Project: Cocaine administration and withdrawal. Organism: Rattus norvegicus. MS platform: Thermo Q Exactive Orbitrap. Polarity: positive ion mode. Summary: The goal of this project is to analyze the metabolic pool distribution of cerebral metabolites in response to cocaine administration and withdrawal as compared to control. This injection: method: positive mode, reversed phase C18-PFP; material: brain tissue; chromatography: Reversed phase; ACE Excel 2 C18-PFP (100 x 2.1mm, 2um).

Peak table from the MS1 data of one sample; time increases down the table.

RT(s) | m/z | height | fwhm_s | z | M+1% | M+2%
269 | 465.2 | 1.1e5 | 2 | - | - | -
269 | 873.1 | 9.3e4 | 3 | 1 | 45 | -
269 | 247.2 | 8.3e4 | 2 | - | - | -
269 | 884.1 | 6.7e4 | 3 | 1 | 46 | -
269 | 803.4 | 6.3e4 | 2 | - | - | -
269 | 933.3 | 5.2e4 | 2 | - | - | -
269 | 809.7 | 4.5e4 | 2 | - | - | -
269 | 883.1 | 4.3e4 | 2 | - | - | -
269 | 519.4 | 3.8e4 | 3 | - | - | -
269 | 938.0 | 3.6e4 | 3 | - | - | -
269 | 940.2 | 3.0e4 | 2 | - | - | -
269 | 871.1 | 1.3e5 | 3 | 1 | 71 | -
269 | 699.3 | 1.3e5 | 2 | - | - | -
269 | 96.0 | 1.2e5 | 14 | - | - | -
269 | 449.5 | 1.1e5 | 2 | 1 | 37 | -
269 | 530.0 | 1.1e5 | 2 | - | - | -
269 | 809.0 | 8.8e4 | 2 | 1 | 53 | -
269 | 877.2 | 8.4e4 | 2 | - | - | -
269 | 798.0 | 8.3e4 | 2 | 1 | 33 | -
269 | 284.0 | 6.0e4 | 3 | - | - | -
269 | 887.3 | 6.0e4 | 3 | - | - | -
269 | 520.0 | 5.5e4 | 3 | - | - | -
269 | 511.7 | 5.3e4 | 2 | - | - | -
269 | 815.9 | 4.6e4 | 2 | - | - | -
269 | 932.8 | 4.6e4 | 4 | - | - | -
269 | 466.5 | 4.4e4 | 2 | - | - | -
269 | 896.1 | 4.1e4 | 3 | - | - | -
269 | 880.2 | 3.8e4 | 4 | 1 | 68 | -
269 | 990.0 | 3.5e4 | 2 | - | - | -
269 | 931.9 | 3.2e4 | 2 | - | - | -
269 | 912.0 | 3.0e4 | 3 | - | - | -
269 | 892.6 | 2.9e4 | 3 | - | - | -
270 | 210.2 | 1.3e5 | 2 | - | - | -
270 | 522.7 | 5.7e4 | 2 | - | - | -
270 | 804.2 | 5.5e4 | 3 | 1 | 54 | -
270 | 702.8 | 4.4e4 | 3 | - | - | -
270 | 449.2 | 4.3e4 | 3 | - | - | -
270 | 512.4 | 4.2e4 | 4 | - | - | -
270 | 810.7 | 4.0e4 | 3 | - | - | -
270 | 134.2 | 3.4e4 | 3 | - | - | -
270 | 269.0 | 3.3e4 | 4 | - | - | -
270 | 819.4 | 3.0e4 | 3 | - | - | -
270 | 434.6 | 2.9e4 | 2 | - | - | -
270 | 714.0 | 8.9e4 | 2 | - | - | -
270 | 231.1 | 7.6e4 | 3 | - | - | -
270 | 433.7 | 5.1e4 | 2 | - | - | -
270 | 432.9 | 4.8e4 | 2 | - | - | -
270 | 527.1 | 4.5e4 | 2 | - | - | -
270 | 861.2 | 3.5e4 | 2 | - | - | -
270 | 523.2 | 3.4e4 | 2 | - | - | -
270 | 708.3 | 4.0e4 | 2 | - | - | -
270 | 384.2 | 3.7e4 | 6 | 1 | 41 | -
270 | 144.3 | 3.2e4 | 5 | - | - | -
271 | 728.7 | 7.5e4 | 2 | 1 | 25 | -
271 | 322.2 | 5.4e4 | 2 | - | - | -
271 | 538.1 | 5.3e4 | 2 | - | - | -
271 | 547.2 | 4.9e4 | 3 | - | - | -
271 | 224.1 | 4.6e4 | 9 | - | - | -
271 | 534.1 | 4.0e4 | 2 | - | - | -
271 | 554.2 | 3.8e4 | 3 | - | - | -
271 | 546.6 | 3.4e4 | 2 | - | - | -
272 | 557.8 | 7.3e4 | 2 | - | - | -
272 | 553.4 | 5.9e4 | 3 | 1 | 39 | -
272 | 549.3 | 3.8e4 | 2 | - | - | -
272 | 331.0 | 1.3e5 | 2 | - | - | -
272 | 314.2 | 6.9e4 | 2 | - | - | -
272 | 332.0 | 6.1e4 | 2 | - | - | -
272 | 568.7 | 5.9e4 | 2 | - | - | -
272 | 95.4 | 5.6e4 | 4 | - | - | -
272 | 555.8 | 5.1e4 | 3 | - | - | -
272 | 743.1 | 4.7e4 | 2 | - | - | -
272 | 564.5 | 7.8e4 | 3 | - | - | -
272 | 560.0 | 6.4e4 | 1 | - | - | -
272 | 758.0 | 5.4e4 | 3 | - | - | -
272 | 330.0 | 4.8e4 | 3 | - | - | -
272 | 569.7 | 4.2e4 | 3 | - | - | -
273 | 579.8 | 7.3e4 | 3 | 1 | 55 | -
273 | 564.3 | 4.4e4 | 2 | - | - | -
273 | 772.6 | 3.8e4 | 3 | - | - | -
273 | 261.2 | 3.8e4 | 6 | - | - | -
273 | 192.2 | 1.2e5 | 2 | - | - | -
273 | 889.5 | 1.1e5 | 2 | 1 | 76 | -
273 | 895.6 | 1.0e5 | 3 | 1 | 47 | -
273 | 894.9 | 7.0e4 | 4 | - | - | -
273 | 571.2 | 5.4e4 | 2 | 1 | 35 | -
273 | 897.4 | 4.7e4 | 4 | 1 | 66 | -
273 | 336.2 | 2.9e4 | 2 | - | - | -
274 | 900.6 | 6.7e4 | 2 | 1 | 87 | -
274 | 586.5 | 6.4e4 | 2 | - | - | -
274 | 479.7 | 6.3e4 | 3 | 1 | 44 | -
274 | 902.7 | 6.0e4 | 2 | 1 | 41 | -
274 | 911.7 | 4.9e4 | 3 | 1 | 52 | -
274 | 787.2 | 4.6e4 | 2 | - | - | -
274 | 907.2 | 4.3e4 | 3 | - | - | -
274 | 910.1 | 4.1e4 | 3 | - | - | -
274 | 582.0 | 3.9e4 | 2 | - | - | -
274 | 590.1 | 3.2e4 | 4 | - | - | -
274 | 577.9 | 2.9e4 | 3 | - | - | -
274 | 597.6 | 6.7e4 | 2 | - | - | -
274 | 593.5 | 4.8e4 | 2 | - | - | -
274 | 590.8 | 3.8e4 | 2 | - | - | -
274 | 832.9 | 3.7e4 | 2 | - | - | -
274 | 821.9 | 3.6e4 | 3 | - | - | -
274 | 588.9 | 3.5e4 | 3 | - | - | -
274 | 481.6 | 3.2e4 | 2 | - | - | -
274 | 915.9 | 2.9e4 | 4 | - | - | -
275 | 488.5 | 9.1e4 | 2 | 1 | 37 | 21
275 | 593.0 | 5.3e4 | 2 | - | - | -
275 | 827.4 | 4.6e4 | 3 | - | - | -
275 | 602.8 | 3.8e4 | 3 | - | - | -
275 | 485.3 | 3.4e4 | 2 | - | - | -
275 | 843.0 | 3.0e4 | 2 | - | - | -
275 | 617.2 | 1.3e5 | 2 | 1 | 38 | -
275 | 497.2 | 1.1e5 | 2 | 1 | 40 | 22
275 | 604.2 | 5.5e4 | 3 | - | - | -
275 | 816.8 | 4.8e4 | 3 | - | - | -
275 | 608.5 | 4.6e4 | 2 | - | - | -
275 | 211.2 | 4.2e4 | 3 | - | - | -
275 | 493.8 | 3.1e4 | 4 | - | - | -
275 | 609.4 | 3.1e4 | 2 | - | - | -
275 | 599.7 | 3.1e4 | 3 | - | - | -
276 | 269.1 | 5.9e4 | 2 | - | - | -
276 | 619.4 | 5.4e4 | 1 | - | - | -
276 | 174.2 | 4.2e4 | 32 | - | - | -
276 | 628.1 | 1.0e5 | 2 | 1 | 53 | -
276 | 213.0 | 5.0e4 | 10 | - | - | -
276 | 630.6 | 4.9e4 | 2 | 1 | 38 | -
276 | 516.3 | 4.8e4 | 3 | - | - | -
276 | 634.8 | 3.7e4 | 3 | - | - | -
276 | 610.9 | 3.5e4 | 1 | - | - | -
276 | 339.3 | 3.1e4 | 3 | - | - | -
276 | 494.3 | 2.8e4 | 3 | - | - | -
276 | 318.2 | 2.8e4 | 5 | - | - | -
276 | 208.1 | 1.3e5 | 2 | - | - | -
276 | 514.9 | 1.3e5 | 1 | 1 | 37 | -
276 | 639.2 | 1.0e5 | 2 | 1 | 34 | -
276 | 191.1 | 6.9e4 | 2 | - | - | -
276 | 317.3 | 6.8e4 | 2 | - | - | -
276 | 316.3 | 5.6e4 | 2 | - | - | -
276 | 626.2 | 4.9e4 | 3 | - | - | -
276 | 241.1 | 4.4e4 | 3 | - | - | -
276 | 512.4 | 4.0e4 | 3 | - | - | -
276 | 508.2 | 3.8e4 | 2 | - | - | -
276 | 846.0 | 3.5e4 | 2 | - | - | -
276 | 504.6 | 2.9e4 | 4 | - | - | -
277 | 523.8 | 1.3e5 | 2 | 1 | 51 | -
277 | 177.1 | 1.2e5 | 3 | 1 | 22 | -
277 | 520.4 | 5.6e4 | 2 | 1 | 49 | -
277 | 651.3 | 4.8e4 | 2 | - | - | -
277 | 315.2 | 3.9e4 | 2 | - | - | -
277 | 245.1 | 3.7e4 | 3 | - | - | -
277 | 511.2 | 3.0e4 | 2 | - | - | -
277 | 525.6 | 6.0e4 | 2 | 1 | 31 | -
277 | 656.6 | 4.4e4 | 2 | - | - | -
277 | 222.2 | 4.3e4 | 10 | - | - | -
277 | 637.2 | 4.1e4 | 3 | - | - | -
277 | 652.7 | 3.8e4 | 3 | - | - | -
277 | 641.2 | 3.5e4 | 3 | - | - | -
278 | 533.5 | 1.1e5 | 2 | 1 | 50 | 27
278 | 529.2 | 6.1e4 | 3 | 1 | 46 | -
278 | 534.2 | 5.3e4 | 4 | - | - | -
278 | 394.3 | 4.7e4 | 2 | - | - | -
278 | 527.6 | 3.9e4 | 2 | - | - | -
278 | 657.3 | 3.8e4 | 2 | - | - | -
278 | 537.7 | 6.7e4 | 2 | - | - | -
278 | 546.8 | 6.7e4 | 2 | - | - | -
278 | 663.5 | 5.8e4 | 2 | - | - | -
278 | 667.9 | 4.8e4 | 1 | 1 | 36 | -
278 | 673.4 | 3.6e4 | 2 | - | - | -
278 | 531.1 | 3.2e4 | 2 | - | - | -
279 | 683.1 | 6.9e4 | 2 | - | - | -
279 | 679.0 | 5.7e4 | 2 | 1 | 26 | -
279 | 552.2 | 5.2e4 | 3 | 1 | 48 | -
279 | 536.5 | 4.7e4 | 2 | - | - | -
279 | 539.9 | 4.3e4 | 2 | - | - | -
279 | 674.6 | 4.2e4 | 3 | - | - | -
279 | 545.3 | 3.2e4 | 3 | - | - | -
279 | 694.1 | 7.6e4 | 2 | - | - | -
279 | 685.5 | 4.0e4 | 2 | - | - | -
279 | 548.7 | 3.7e4 | 2 | - | - | -
279 | 556.4 | 3.5e4 | 2 | - | - | -
279 | 689.7 | 3.5e4 | 2 | 1 | 43 | -
279 | 564.4 | 7.6e4 | 2 | 1 | 41 | -
279 | 555.6 | 4.7e4 | 2 | - | - | -
279 | 558.4 | 4.5e4 | 2 | - | - | -
280 | 705.2 | 1.3e5 | 2 | 1 | 29 | -
280 | 557.4 | 5.1e4 | 2 | - | - | -
280 | 554.0 | 3.7e4 | 3 | - | - | -
280 | 696.6 | 3.1e4 | 2 | - | - | -
280 | 701.4 | 2.9e4 | 2 | - | - | -
280 | 716.3 | 1.3e5 | 2 | - | - | -
280 | 569.9 | 9.0e4 | 2 | 1 | 24 | -
280 | 573.2 | 7.2e4 | 1 | - | - | -
280 | 581.8 | 7.0e4 | 2 | 1 | 52 | -
280 | 562.9 | 6.4e4 | 2 | - | - | -
280 | 727.9 | 5.8e4 | 3 | - | - | -
280 | 566.2 | 5.7e4 | 2 | - | - | -
280 | 575.0 | 5.6e4 | 2 | - | - | -
280 | 322.0 | 4.3e4 | 4 | - | - | -
280 | 718.6 | 3.2e4 | 2 | 1 | 37 | -
281 | 571.7 | 7.8e4 | 2 | - | - | -
281 | 727.1 | 7.5e4 | 2 | - | - | -
281 | 591.0 | 5.9e4 | 3 | - | - | -
281 | 491.9 | 3.8e4 | 2 | - | - | -
281 | 722.8 | 3.6e4 | 2 | - | - | -
281 | 483.7 | 3.4e4 | 3 | - | - | -
281 | 476.2 | 3.3e4 | 4 | - | - | -
281 | 711.9 | 3.1e4 | 2 | - | - | -
281 | 738.2 | 1.1e5 | 2 | - | - | -
281 | 580.5 | 7.0e4 | 2 | - | - | -
281 | 583.9 | 5.6e4 | 3 | - | - | -
281 | 591.4 | 5.3e4 | 3 | - | - | -
281 | 490.6 | 3.9e4 | 3 | - | - | -
281 | 307.1 | 3.3e4 | 5 | - | - | -
281 | 435.2 | 3.2e4 | 3 | - | - | -
281 | 486.5 | 2.8e4 | 1 | - | - | -
281 | 599.7 | 1.3e5 | 2 | - | - | -
281 | 749.2 | 1.1e5 | 2 | 1 | 28 | -
281 | 592.7 | 9.2e4 | 2 | - | - | -
281 | 498.2 | 6.6e4 | 2 | - | - | -
281 | 499.0 | 4.3e4 | 3 | - | - | -
281 | 499.9 | 3.6e4 | 3 | 1 | 53 | -
281 | 597.0 | 3.5e4 | 3 | - | - | -
282 | 605.0 | 8.6e4 | 2 | 1 | 39 | -
282 | 505.6 | 8.1e4 | 3 | - | - | -
282 | 601.8 | 8.0e4 | 2 | - | - | -
282 | 760.1 | 7.7e4 | 2 | - | - | -
282 | 506.5 | 6.2e4 | 2 | - | - | -
282 | 598.1 | 5.4e4 | 3 | - | - | -
282 | 502.6 | 4.1e4 | 2 | - | - | -
282 | 510.8 | 3.6e4 | 2 | - | - | -
282 | 504.7 | 3.6e4 | 4 | - | - | -
282 | 593.2 | 3.3e4 | 3 | - | - | -
282 | 751.5 | 3.2e4 | 2 | - | - | -
282 | 745.0 | 3.2e4 | 2 | - | - | -
282 | 495.5 | 3.1e4 | 4 | - | - | -
282 | 299.1 | 3.0e4 | 7 | - | - | -
282 | 608.3 | 1.1e5 | 2 | - | - | -
282 | 255.4 | 1.1e5 | 2 | - | - | -
282 | 521.0 | 1.0e5 | 2 | - | - | -
282 | 613.8 | 9.6e4 | 2 | 1 | 33 | -
282 | 512.9 | 9.5e4 | 2 | - | - | -
282 | 610.2 | 9.4e4 | 2 | - | - | -
282 | 513.8 | 7.8e4 | 2 | - | - | -
282 | 607.0 | 7.3e4 | 3 | - | - | -
282 | 510.1 | 6.5e4 | 2 | - | - | -
282 | 511.7 | 6.0e4 | 2 | - | - | -
282 | 261.1 | 5.8e4 | 2 | - | - | -
282 | 271.0 | 5.3e4 | 2 | - | - | -
282 | 514.7 | 5.0e4 | 3 | - | - | -
282 | 270.1 | 5.0e4 | 2 | - | - | -
282 | 601.1 | 4.4e4 | 1 | - | - | -
282 | 507.3 | 4.4e4 | 2 | - | - | -
282 | 503.3 | 3.6e4 | 4 | - | - | -
283 | 528.3 | 1.1e5 | 3 | 1 | 53 | -
283 | 617.1 | 7.4e4 | 2 | 1 | 45 | -
283 | 517.5 | 6.8e4 | 2 | - | - | -
283 | 771.2 | 6.4e4 | 2 | 1 | 53 | -
283 | 521.8 | 6.1e4 | 2 | 1 | 53 | -
283 | 619.1 | 5.9e4 | 2 | - | - | -
283 | 316.2 | 5.8e4 | 2 | - | - | -
283 | 615.7 | 5.6e4 | 2 | - | - | -
283 | 606.7 | 5.2e4 | 3 | - | - | -
283 | 608.9 | 3.7e4 | 3 | - | - | -
283 | 623.6 | 2.8e4 | 2 | - | - | -
283 | 527.6 | 1.3e5 | 2 | - | - | -
283 | 621.2 | 9.8e4 | 3 | - | - | -
283 | 242.3 | 8.1e4 | 2 | - | - | -
283 | 626.0 | 7.1e4 | 2 | - | - | -
283 | 524.7 | 6.5e4 | 2 | - | - | -
283 | 782.2 | 6.3e4 | 2 | 1 | 64 | -
283 | 634.7 | 5.9e4 | 3 | - | - | -
283 | 188.1 | 5.7e4 | 3 | - | - | -
283 | 624.6 | 5.6e4 | 2 | - | - | -
283 | 260.1 | 5.3e4 | 2 | - | - | -
283 | 243.3 | 4.4e4 | 2 | - | - | -
283 | 518.7 | 3.8e4 | 2 | - | - | -
283 | 626.6 | 3.5e4 | 3 | - | - | -
283 | 610.5 | 3.4e4 | 4 | - | - | -
283 | 535.7 | 1.2e5 | 3 | - | - | -
283 | 528.6 | 1.2e5 | 3 | - | - | -
283 | 240.2 | 8.6e4 | 3 | - | - | -
283 | 631.4 | 8.6e4 | 2 | - | - | -
283 | 532.5 | 7.8e4 | 4 | - | - | -
283 | 793.3 | 6.2e4 | 2 | 1 | 55 | -
283 | 627.9 | 6.0e4 | 2 | - | - | -
283 | 526.3 | 4.5e4 | 3 | - | - | -
283 | 636.3 | 4.3e4 | 3 | - | - | -
283 | 641.2 | 3.1e4 | 3 | - | - | -
284 | 647.2 | 1.4e5 | 2 | 1 | 54 | -
284 | 655.9 | 1.4e5 | 2 | 1 | 61 | -
284 | 549.7 | 1.3e5 | 3 | - | - | -
284 | 244.1 | 1.0e5 | 2 | - | - | -
284 | 643.7 | 8.8e4 | 2 | 1 | 43 | -
284 | 539.4 | 6.2e4 | 2 | 1 | 42 | -
284 | 633.2 | 5.9e4 | 3 | - | - | -
284 | 532.1 | 5.5e4 | 2 | - | - | -
284 | 533.1 | 5.4e4 | 4 | - | - | -
284 | 268.2 | 4.6e4 | 4 | - | - | -
284 | 245.2 | 4.3e4 | 2 | - | - | -
284 | 548.6 | 4.2e4 | 3 | - | - | -
284 | 176.1 | 3.6e4 | 34 | - | - | -
284 | 525.4 | 3.4e4 | 4 | - | - | -
284 | 537.3 | 3.1e4 | 4 | - | - | -
284 | 557.7 | 1.1e5 | 3 | - | - | -
284 | 556.8 | 1.0e5 | 2 | - | - | -
284 | 564.2 | 8.1e4 | 3 | - | - | -
284 | 546.7 | 5.7e4 | 3 | - | - | -
284 | 648.9 | 5.5e4 | 2 | 1 | 48 | -
284 | 547.5 | 5.3e4 | 2 | - | - | -
284 | 272.1 | 5.2e4 | 2 | - | - | -
284 | 651.2 | 4.5e4 | 2 | - | - | -
284 | 553.9 | 4.3e4 | 3 | - | - | -
284 | 541.1 | 4.2e4 | 1 | - | - | -
284 | 642.1 | 4.2e4 | 2 | - | - | -
284 | 652.3 | 3.7e4 | 2 | 1 | 68 | -
284 | 548.2 | 3.7e4 | 3 | - | - | -
284 | 538.3 | 3.6e4 | 3 | - | - | -
285 | 564.5 | 1.4e5 | 3 | 1 | 46 | -
285 | 664.6 | 1.0e5 | 2 | - | - | -
285 | 395.4 | 9.6e4 | 2 | - | - | -
285 | 379.2 | 9.4e4 | 2 | 1 | 23 | -
285 | 561.4 | 6.1e4 | 3 | - | - | -
285 | 551.3 | 6.1e4 | 3 | 1 | 52 | -
285 | 547.0 | 5.2e4 | 4 | - | - | -
285 | 554.7 | 3.8e4 | 3 | - | - | -
285 | 401.4 | 3.4e4 | 4 | - | - | -
285 | 659.6 | 2.9e4 | 3 | - | - | -
285 | 571.6 | 8.1e4 | 2 | - | - | -
285 | 572.5 | 6.4e4 | 2 | - | - | -
285 | 674.4 | 5.4e4 | 2 | - | - | -
285 | 560.1 | 4.7e4 | 3 | - | - | -
285 | 682.3 | 4.2e4 | 2 | - | - | -
285 | 426.1 | 3.9e4 | 2 | - | - | -
285 | 683.2 | 3.8e4 | 2 | 1 | 60 | -
285 | 678.9 | 3.7e4 | 2 | - | - | -
285 | 663.3 | 3.5e4 | 2 | - | - | -
285 | 567.5 | 3.2e4 | 3 | - | - | -
285 | 670.0 | 3.2e4 | 3 | - | - | -
286 | 579.0 | 1.0e5 | 2 | - | - | -
286 | 576.3 | 6.6e4 | 3 | - | - | -
286 | 573.3 | 6.4e4 | 2 | 1 | 38 | -
286 | 565.8 | 6.2e4 | 3 | - | - | -
286 | 587.3 | 5.6e4 | 2 | 1 | 42 | -
286 | 691.0 | 5.2e4 | 2 | 1 | 35 | -
286 | 568.7 | 4.1e4 | 3 | - | - | -
286 | 562.5 | 3.7e4 | 3 | - | - | -
286 | 574.7 | 3.2e4 | 3 | - | - | -
286 | 586.3 | 8.0e4 | 2 | - | - | -
286 | 594.6 | 4.3e4 | 3 | - | - | -
286 | 282.4 | 3.6e4 | 12 | - | - | -
286 | 583.4 | 3.3e4 | 2 | - | - | -
286 | 578.0 | 3.0e4 | 2 | - | - | -
286 | 585.3 | 2.9e4 | 1 | - | - | -
286 | 593.7 | 6.4e4 | 2 | - | - | -
286 | 338.0 | 5.5e4 | 2 | - | - | -
286 | 600.8 | 4.1e4 | 3 | - | - | -
287 | 598.2 | 2.9e4 | 2 | - | - | -
288 | 244.2 | 8.5e4 | 2 | - | - | -
289 | 207.0 | 1.2e5 | 2 | - | - | -
289 | 93.1 | 8.0e4 | 75 | - | - | -
289 | 409.2 | 6.2e4 | 4 | 1 | 35 | -
289 | 175.0 | 5.4e4 | 67 | - | - | -
289 | 435.1 | 2.9e4 | 2 | - | - | -
289 | 205.0 | 1.0e5 | 23 | - | - | -
289 | 318.2 | 3.6e4 | 6 | - | - | -
290 | 242.1 | 6.9e4 | 2 | - | - | -
291 | 219.1 | 5.2e4 | 3 | - | - | -
291 | 479.1 | 2.9e4 | 2 | - | - | -
291 | 284.2 | 5.1e4 | 2 | - | - | -
291 | 348.1 | 5.0e4 | 6 | - | - | -
291 | 404.1 | 4.0e4 | 3 | - | - | -
291 | 449.2 | 3.5e4 | 2 | - | - | -
292 | 206.2 | 8.1e4 | 3 | - | - | -
292 | 172.3 | 6.6e4 | 3 | - | - | -
292 | 461.5 | 3.5e4 | 3 | - | - | -
293 | 230.1 | 5.2e4 | 2 | - | - | -
294 | 329.0 | 9.0e4 | 2 | - | - | -
294 | 183.1 | 8.0e4 | 4 | - | - | -
294 | 345.9 | 7.1e4 | 2 | - | - | -
294 | 160.3 | 3.7e4 | 18 | - | - | -
294 | 327.0 | 6.3e4 | 3 | - | - | -
294 | 310.3 | 5.6e4 | 4 | - | - | -
294 | 345.2 | 4.0e4 | 3 | - | - | -
294 | 489.2 | 3.3e4 | 9 | - | - | -
295 | 374.9 | 7.8e4 | 3 | - | - | -
295 | 405.5 | 6.8e4 | 3 | 1 | 31 | -
295 | 376.1 | 6.3e4 | 2 | - | - | -
295 | 275.1 | 4.2e4 | 6 | - | - | -
295 | 377.0 | 3.7e4 | 3 | - | - | -
295 | 349.2 | 3.6e4 | 4 | - | - | -
295 | 273.2 | 3.5e4 | 13 | - | - | -
295 | 292.1 | 3.5e4 | 9 | - | - | -
295 | 296.2 | 3.3e4 | 3 | - | - | -
295 | 454.2 | 3.3e4 | 3 | - | - | -
295 | 414.3 | 2.9e4 | 3 | - | - | -
295 | 447.2 | 2.8e4 | 4 | - | - | -
295 | 270.1 | 9.9e4 | 2 | - | - | -
295 | 294.0 | 8.4e4 | 5 | 1 | 24 | -
295 | 253.1 | 7.8e4 | 3 | - | - | -
